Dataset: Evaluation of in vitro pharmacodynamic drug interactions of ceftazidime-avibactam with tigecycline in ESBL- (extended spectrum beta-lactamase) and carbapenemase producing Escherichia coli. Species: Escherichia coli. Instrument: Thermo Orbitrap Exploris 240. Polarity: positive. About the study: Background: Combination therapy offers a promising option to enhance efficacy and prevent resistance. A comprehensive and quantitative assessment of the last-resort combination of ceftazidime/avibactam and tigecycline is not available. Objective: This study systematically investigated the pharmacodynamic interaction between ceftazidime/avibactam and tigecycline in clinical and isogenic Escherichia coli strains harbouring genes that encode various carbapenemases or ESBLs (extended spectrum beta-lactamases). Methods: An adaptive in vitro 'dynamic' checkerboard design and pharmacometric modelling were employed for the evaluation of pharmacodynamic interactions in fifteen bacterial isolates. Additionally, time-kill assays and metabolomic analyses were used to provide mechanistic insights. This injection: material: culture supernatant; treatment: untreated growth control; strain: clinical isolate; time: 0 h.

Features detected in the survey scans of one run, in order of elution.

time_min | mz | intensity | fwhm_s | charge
6.19 | 313.1213 | 1.0e6 | 6 | -
6.19 | 185.1283 | 1.0e6 | 11 | -
6.19 | 74.0599 | 8.6e5 | 19 | -
6.19 | 308.1237 | 8.0e5 | 5 | -
6.19 | 231.0973 | 6.8e5 | 7 | -
6.21 | 443.2497 | 4.6e6 | 14 | 1
6.21 | 419.1446 | 4.6e6 | 6 | 1
6.21 | 157.1334 | 2.9e6 | 9 | 1
6.21 | 200.1028 | 2.1e6 | 16 | -
6.21 | 375.1547 | 6.0e5 | 6 | -
6.22 | 60.0554 | 2.9e6 | 4 | -
6.22 | 588.3594 | 9.4e5 | 6 | 1
6.22 | 204.1361 | 8.7e5 | 8 | -
6.22 | 369.2493 | 7.7e5 | 11 | -
6.24 | 733.4333 | 1.0e6 | 6 | 1
6.24 | 683.3711 | 9.7e5 | 14 | -
6.24 | 203.1324 | 9.2e5 | 7 | -
6.24 | 599.3754 | 7.0e5 | 6 | -
6.24 | 396.2104 | 6.9e5 | 6 | -
6.24 | 457.2766 | 6.5e5 | 9 | 1
6.25 | 555.2442 | 1.3e6 | 14 | 1
6.25 | 433.2766 | 1.1e6 | 6 | -
6.29 | 508.2871 | 1.6e6 | 6 | 1
6.29 | 473.2825 | 1.4e6 | 6 | 1
6.29 | 487.1948 | 7.5e5 | 16 | -
6.30 | 60.0555 | 6.4e6 | 8 | -
6.30 | 209.1283 | 1.9e6 | 11 | -
6.30 | 456.2084 | 9.3e5 | 6 | -
6.30 | 471.2207 | 6.4e5 | 14 | -
6.32 | 414.2344 | 3.8e6 | 10 | 1
6.32 | 431.2498 | 8.9e5 | 6 | 1
6.33 | 449.2391 | 6.3e6 | 11 | 1
6.33 | 359.1446 | 3.7e6 | 5 | -
6.33 | 419.2609 | 3.4e6 | 8 | 1
6.33 | 226.1297 | 3.3e6 | 7 | 1
6.33 | 585.3598 | 2.4e6 | 11 | 1
6.33 | 296.1794 | 1.8e6 | 20 | -
6.33 | 215.1456 | 1.3e6 | 10 | -
6.33 | 215.1334 | 9.0e5 | 8 | -
6.33 | 217.1459 | 7.4e5 | 10 | -
6.35 | 120.0806 | 5.4e6 | 35 | -
6.35 | 145.1082 | 4.8e6 | 6 | -
6.35 | 441.2340 | 3.2e6 | 15 | 1
6.35 | 582.3239 | 2.9e6 | 9 | 1
6.35 | 172.0967 | 2.6e6 | 7 | -
6.35 | 74.0599 | 1.6e6 | 6 | -
6.35 | 191.1177 | 1.1e6 | 7 | -
6.36 | 491.2498 | 3.6e6 | 8 | 1
6.36 | 243.1337 | 3.4e6 | 25 | 1
6.36 | 130.0497 | 2.4e6 | 9 | -
6.36 | 215.1320 | 1.3e6 | 9 | -
6.36 | 157.0970 | 1.1e6 | 7 | -
6.36 | 462.2342 | 1.1e6 | 7 | 1
6.36 | 217.1427 | 6.3e5 | 7 | -
6.38 | 719.4174 | 5.3e6 | 6 | 1
6.38 | 320.1714 | 4.3e6 | 7 | 1
6.38 | 574.3438 | 4.0e6 | 8 | 1
6.38 | 741.3993 | 1.5e6 | 6 | 1
6.38 | 638.3387 | 1.5e6 | 7 | 1
6.38 | 212.0375 | 1.1e6 | 7 | -
6.38 | 225.1233 | 8.7e5 | 15 | -
6.38 | 472.2760 | 8.4e5 | 8 | -
6.38 | 757.3730 | 7.6e5 | 6 | 1
6.38 | 361.2096 | 7.3e5 | 7 | -
6.38 | 415.2660 | 7.0e5 | 7 | -
6.39 | 398.1685 | 6.1e6 | 7 | 1
6.39 | 382.1945 | 6.0e6 | 7 | 1
6.41 | 187.1440 | 5.9e6 | 12 | 1
6.41 | 380.1926 | 2.6e6 | 8 | 1
6.41 | 238.1072 | 2.3e6 | 5 | -
6.41 | 271.1053 | 1.6e6 | 7 | -
6.41 | 444.2447 | 1.3e6 | 9 | 1
6.41 | 592.3545 | 1.0e6 | 7 | 1
6.41 | 288.1915 | 9.2e5 | 30 | -
6.43 | 281.1493 | 4.3e6 | 7 | 1
6.43 | 255.1313 | 3.9e6 | 7 | 1
6.43 | 74.0599 | 2.6e6 | 9 | -
6.43 | 234.1465 | 2.3e6 | 10 | 1
6.43 | 327.1184 | 8.7e5 | 7 | -
6.43 | 74.0586 | 7.8e5 | 11 | -
6.43 | 554.3178 | 6.5e5 | 17 | -
6.44 | 126.0773 | 1.7e6 | 7 | -
6.44 | 366.2022 | 1.4e6 | 7 | 1
6.44 | 397.2555 | 1.1e6 | 9 | 1
6.46 | 499.2758 | 1.9e6 | 11 | 1
6.46 | 530.3178 | 6.7e5 | 22 | 1
6.47 | 488.2532 | 8.1e5 | 19 | -
6.47 | 97.0759 | 7.2e5 | 13 | -
6.47 | 457.2767 | 6.7e5 | 6 | -
6.47 | 430.1406 | 6.5e5 | 7 | -
6.47 | 414.1666 | 6.5e5 | 6 | -
6.47 | 591.2865 | 5.9e5 | 7 | -
6.50 | 148.0967 | 1.3e6 | 18 | -
6.50 | 419.2497 | 1.1e6 | 6 | -
6.50 | 456.2448 | 1.1e6 | 9 | 1
6.50 | 173.1283 | 9.9e5 | 22 | -
6.52 | 376.1862 | 2.4e6 | 8 | 1
6.52 | 195.0875 | 1.7e6 | 21 | -
6.52 | 346.1970 | 1.5e6 | 11 | 1
6.52 | 387.2599 | 8.9e5 | 8 | -
6.52 | 415.2550 | 7.4e5 | 12 | -
6.53 | 521.2712 | 2.1e6 | 5 | 1
6.53 | 257.1494 | 1.4e6 | 58 | -
6.53 | 313.1214 | 1.1e6 | 6 | -
6.53 | 432.1529 | 9.6e5 | 5 | -
6.55 | 199.1076 | 1.1e6 | 11 | -
6.55 | 462.2320 | 1.0e6 | 8 | -
6.55 | 391.1167 | 7.1e5 | 6 | -
6.56 | 331.1973 | 4.2e6 | 7 | 1
6.56 | 412.1825 | 2.0e6 | 7 | -
6.56 | 416.1789 | 9.6e5 | 8 | 1
6.56 | 353.1792 | 9.6e5 | 8 | -
6.56 | 598.3184 | 6.8e5 | 10 | -
6.56 | 545.3290 | 6.4e5 | 6 | -
6.56 | 249.1231 | 6.3e5 | 6 | -
6.58 | 455.2496 | 1.1e6 | 8 | 1
6.58 | 214.1549 | 8.8e5 | 11 | -
6.58 | 369.1531 | 7.3e5 | 8 | -
6.58 | 366.2133 | 6.4e5 | 21 | -
6.60 | 118.0831 | 2.4e6 | 6 | -
6.60 | 448.2762 | 2.2e6 | 5 | 1
6.60 | 245.1606 | 1.8e6 | 6 | 1
6.60 | 241.1545 | 1.2e6 | 39 | -
6.60 | 529.2612 | 9.5e5 | 6 | -
6.60 | 118.0810 | 5.9e5 | 7 | -
6.61 | 529.2974 | 3.2e6 | 8 | 1
6.61 | 83.0490 | 1.5e6 | 7 | -
6.61 | 317.1897 | 1.4e6 | 27 | -
6.61 | 403.2548 | 8.2e5 | 7 | -
6.63 | 318.2020 | 5.1e6 | 12 | 1
6.63 | 326.1683 | 3.3e6 | 6 | 1
6.63 | 421.2655 | 2.6e6 | 6 | 1
6.63 | 342.1423 | 2.4e6 | 6 | -
6.63 | 119.0831 | 1.7e6 | 9 | -
6.63 | 518.3180 | 1.6e6 | 8 | 1
6.63 | 405.1563 | 1.1e6 | 8 | -
6.63 | 435.2810 | 9.5e5 | 5 | -
6.63 | 287.1792 | 9.4e5 | 10 | -
6.63 | 82.0650 | 6.9e5 | 6 | -
6.63 | 619.3650 | 6.6e5 | 8 | -
6.63 | 532.3334 | 6.4e5 | 8 | -
6.63 | 356.1579 | 6.1e5 | 6 | -
6.63 | 477.2913 | 5.9e5 | 8 | -
6.64 | 476.2235 | 1.5e6 | 6 | 1
6.64 | 308.1578 | 1.1e6 | 8 | -
6.64 | 518.2340 | 1.0e6 | 5 | -
6.64 | 324.1317 | 9.0e5 | 6 | -
6.64 | 516.3024 | 8.5e5 | 8 | -
6.64 | 365.1792 | 8.2e5 | 7 | -
6.66 | 359.1447 | 3.8e6 | 6 | 1
6.66 | 401.1552 | 2.9e6 | 5 | 1
6.66 | 118.0688 | 1.2e6 | 8 | -
6.66 | 313.1326 | 9.6e5 | 10 | -
6.66 | 661.3756 | 7.8e5 | 5 | -
6.67 | 300.2027 | 3.9e6 | 9 | 1
6.67 | 553.3337 | 2.6e6 | 18 | -
6.67 | 338.1683 | 1.2e6 | 20 | -
6.67 | 156.0766 | 1.1e6 | 7 | -
6.67 | 118.1033 | 1.0e6 | 8 | -
6.67 | 245.1494 | 1.0e6 | 12 | -
6.67 | 380.1788 | 8.2e5 | 6 | -
6.67 | 354.1423 | 8.2e5 | 20 | -
6.67 | 403.1397 | 5.9e5 | 6 | -
6.69 | 123.1028 | 5.8e6 | 11 | -
6.69 | 76.0940 | 3.5e6 | 10 | -
6.69 | 429.2705 | 1.7e6 | 6 | 1
6.69 | 475.2215 | 1.1e6 | 5 | -
6.69 | 383.2399 | 1.0e6 | 7 | 1
6.69 | 683.3714 | 8.0e5 | 12 | 1
6.69 | 600.3343 | 7.2e5 | 12 | 1
6.69 | 474.2080 | 7.1e5 | 5 | -
6.69 | 405.2243 | 6.4e5 | 6 | -
6.71 | 73.0777 | 8.5e5 | 11 | -
6.71 | 516.1874 | 6.8e5 | 10 | -
6.71 | 84.0806 | 5.9e5 | 15 | -
6.72 | 344.1450 | 4.1e6 | 6 | 1
6.72 | 178.0861 | 1.2e6 | 7 | -
6.74 | 459.2081 | 2.6e6 | 6 | 1
6.74 | 305.1129 | 1.6e6 | 5 | -
6.74 | 366.1269 | 1.2e6 | 5 | -
6.74 | 312.1663 | 8.7e5 | 10 | -
6.74 | 483.1693 | 6.4e5 | 5 | -
6.75 | 484.2871 | 2.8e6 | 8 | 1
6.75 | 116.0869 | 2.3e6 | 4 | -
6.75 | 514.1354 | 8.0e5 | 6 | -
6.75 | 513.2658 | 7.2e5 | 6 | -
6.77 | 198.1235 | 4.5e6 | 10 | 1
6.77 | 629.1976 | 6.2e5 | 6 | -
6.78 | 228.4163 | 1.1e6 | 8 | -
6.80 | 260.1603 | 4.3e6 | 6 | 1
6.80 | 171.1126 | 1.4e6 | 7 | -
6.80 | 181.0970 | 1.2e6 | 13 | -
6.80 | 375.2236 | 1.0e6 | 5 | -
6.80 | 431.2496 | 8.4e5 | 6 | -
6.80 | 144.1017 | 7.2e5 | 20 | -
6.81 | 292.1652 | 5.5e6 | 7 | 1
6.81 | 461.2602 | 5.1e6 | 5 | 1
6.81 | 228.1453 | 5.1e6 | 7 | 1
6.81 | 519.2532 | 3.8e6 | 6 | 1
6.81 | 275.2074 | 3.6e6 | 30 | -
